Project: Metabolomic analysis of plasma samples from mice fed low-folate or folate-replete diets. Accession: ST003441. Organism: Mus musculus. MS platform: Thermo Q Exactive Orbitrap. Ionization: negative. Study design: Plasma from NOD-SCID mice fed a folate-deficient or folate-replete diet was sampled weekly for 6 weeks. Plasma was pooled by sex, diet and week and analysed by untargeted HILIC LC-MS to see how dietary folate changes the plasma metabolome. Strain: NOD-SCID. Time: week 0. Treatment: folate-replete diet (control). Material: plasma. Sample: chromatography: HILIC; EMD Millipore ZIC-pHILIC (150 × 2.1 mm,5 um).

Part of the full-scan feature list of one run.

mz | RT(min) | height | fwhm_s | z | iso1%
554.766 | 12.41 | 5.0e4 | 9 | - | -
556.762 | 12.41 | 4.6e4 | 11 | - | -
221.183 | 12.41 | 4.2e4 | 50 | - | -
296.974 | 12.43 | 1.2e5 | 6 | - | -
312.934 | 12.43 | 9.1e4 | 7 | - | -
288.988 | 12.45 | 3.7e5 | 8 | - | -
391.034 | 12.45 | 2.0e5 | 6 | - | -
214.987 | 12.45 | 6.2e4 | 12 | - | -
232.875 | 12.45 | 6.2e4 | 15 | - | -
206.946 | 12.45 | 4.7e4 | 12 | - | -
130.999 | 12.45 | 4.3e4 | 8 | - | -
390.037 | 12.45 | 4.1e4 | 6 | - | -
312.895 | 12.45 | 3.8e4 | 15 | - | -
187.062 | 12.45 | 3.5e4 | 61 | - | -
213.187 | 12.45 | 3.0e4 | 26 | - | -
191.005 | 12.47 | 1.1e5 | 6 | - | -
432.939 | 12.47 | 8.7e4 | 8 | - | -
310.958 | 12.47 | 7.9e4 | 7 | - | -
260.874 | 12.47 | 7.6e4 | 12 | - | -
408.924 | 12.47 | 7.1e4 | 7 | - | -
239.060 | 12.47 | 3.7e4 | 54 | - | -
232.989 | 12.47 | 3.4e4 | 7 | - | -
310.970 | 12.49 | 3.0e5 | 11 | - | -
126.989 | 12.49 | 1.5e5 | 14 | - | -
217.017 | 12.49 | 8.7e4 | 12 | - | -
430.919 | 12.49 | 7.1e4 | 8 | - | -
332.939 | 12.49 | 6.9e4 | 9 | - | -
236.912 | 12.49 | 6.4e4 | 24 | - | -
256.978 | 12.49 | 5.8e4 | 15 | - | -
250.987 | 12.49 | 5.2e4 | 12 | - | -
149.061 | 12.49 | 3.8e4 | 27 | - | -
144.046 | 12.49 | 3.6e4 | 154 | - | -
216.020 | 12.49 | 3.6e4 | 14 | - | -
256.986 | 12.49 | 3.3e4 | 9 | - | -
371.067 | 12.49 | 3.2e4 | 14 | - | -
212.990 | 12.51 | 3.8e5 | 12 | 1 | 16
147.030 | 12.51 | 3.2e5 | 15 | - | -
231.000 | 12.51 | 3.1e5 | 12 | 1 | 14
332.952 | 12.51 | 1.3e5 | 11 | - | -
449.953 | 12.51 | 9.2e4 | 8 | - | -
216.919 | 12.51 | 8.9e4 | 16 | - | -
224.907 | 12.51 | 5.2e4 | 18 | - | -
113.025 | 12.51 | 4.7e4 | 12 | - | -
128.987 | 12.51 | 4.0e4 | 8 | - | -
528.926 | 12.51 | 3.8e4 | 8 | - | -
90.028 | 12.51 | 3.4e4 | 47 | - | -
354.922 | 12.51 | 3.1e4 | 6 | - | -
255.986 | 12.52 | 9.4e4 | 16 | - | -
154.999 | 12.52 | 8.6e4 | 13 | - | -
252.982 | 12.52 | 8.2e4 | 16 | - | -
405.017 | 12.52 | 6.7e4 | 9 | - | -
310.979 | 12.52 | 5.9e4 | 12 | - | -
238.902 | 12.52 | 4.5e4 | 26 | - | -
186.116 | 12.52 | 4.4e4 | 7 | - | -
167.108 | 12.52 | 4.0e4 | 60 | - | -
332.962 | 12.52 | 3.8e4 | 9 | - | -
279.953 | 12.52 | 3.3e4 | 13 | - | -
189.077 | 12.52 | 3.2e4 | 27 | - | -
225.797 | 12.52 | 3.1e4 | 8 | - | -
213.002 | 12.54 | 2.2e5 | 14 | - | -
190.948 | 12.54 | 1.1e5 | 9 | - | -
189.125 | 12.54 | 9.1e4 | 14 | - | -
405.030 | 12.54 | 8.6e4 | 9 | - | -
246.978 | 12.54 | 6.7e4 | 9 | - | -
169.000 | 12.54 | 5.2e4 | 14 | - | -
228.976 | 12.54 | 4.5e4 | 11 | - | -
111.005 | 12.54 | 4.2e4 | 8 | - | -
130.051 | 12.54 | 3.6e4 | 75 | - | -
273.015 | 12.54 | 3.5e4 | 15 | - | -
250.958 | 12.54 | 3.4e4 | 13 | - | -
208.099 | 12.54 | 3.4e4 | 44 | - | -
122.073 | 12.54 | 3.0e4 | 51 | - | -
191.032 | 12.56 | 1.8e5 | 12 | - | -
125.900 | 12.56 | 1.5e5 | 40 | - | -
234.984 | 12.56 | 1.4e5 | 12 | - | -
132.868 | 12.56 | 7.8e4 | 24 | - | -
169.012 | 12.56 | 4.1e4 | 17 | - | -
155.072 | 12.56 | 4.1e4 | 20 | - | -
181.088 | 12.56 | 3.4e4 | 78 | - | -
117.056 | 12.56 | 3.1e4 | 93 | - | -
205.036 | 12.58 | 3.4e5 | 11 | - | -
175.025 | 12.58 | 1.4e5 | 15 | - | -
191.036 | 12.58 | 6.9e4 | 18 | - | -
251.033 | 12.58 | 5.7e4 | 16 | - | -
264.953 | 12.58 | 4.5e4 | 38 | - | -
277.145 | 12.58 | 3.6e4 | 87 | - | -
187.025 | 12.58 | 3.3e4 | 11 | - | -
198.955 | 12.60 | 1.7e5 | 70 | - | -
191.088 | 12.60 | 7.3e4 | 12 | - | -
295.997 | 12.60 | 6.6e4 | 7 | - | -
251.042 | 12.60 | 5.0e4 | 14 | - | -
308.058 | 12.60 | 4.8e4 | 59 | - | -
157.015 | 12.60 | 3.8e4 | 11 | - | -
260.911 | 12.60 | 3.7e4 | 42 | - | -
118.952 | 12.62 | 4.6e4 | 47 | - | -
161.094 | 12.64 | 7.4e4 | 23 | - | -
116.036 | 12.64 | 3.9e4 | 51 | - | -
285.155 | 12.66 | 1.3e5 | 12 | - | -
216.982 | 12.66 | 7.0e4 | 13 | - | -
94.978 | 12.66 | 3.7e4 | 24 | - | -
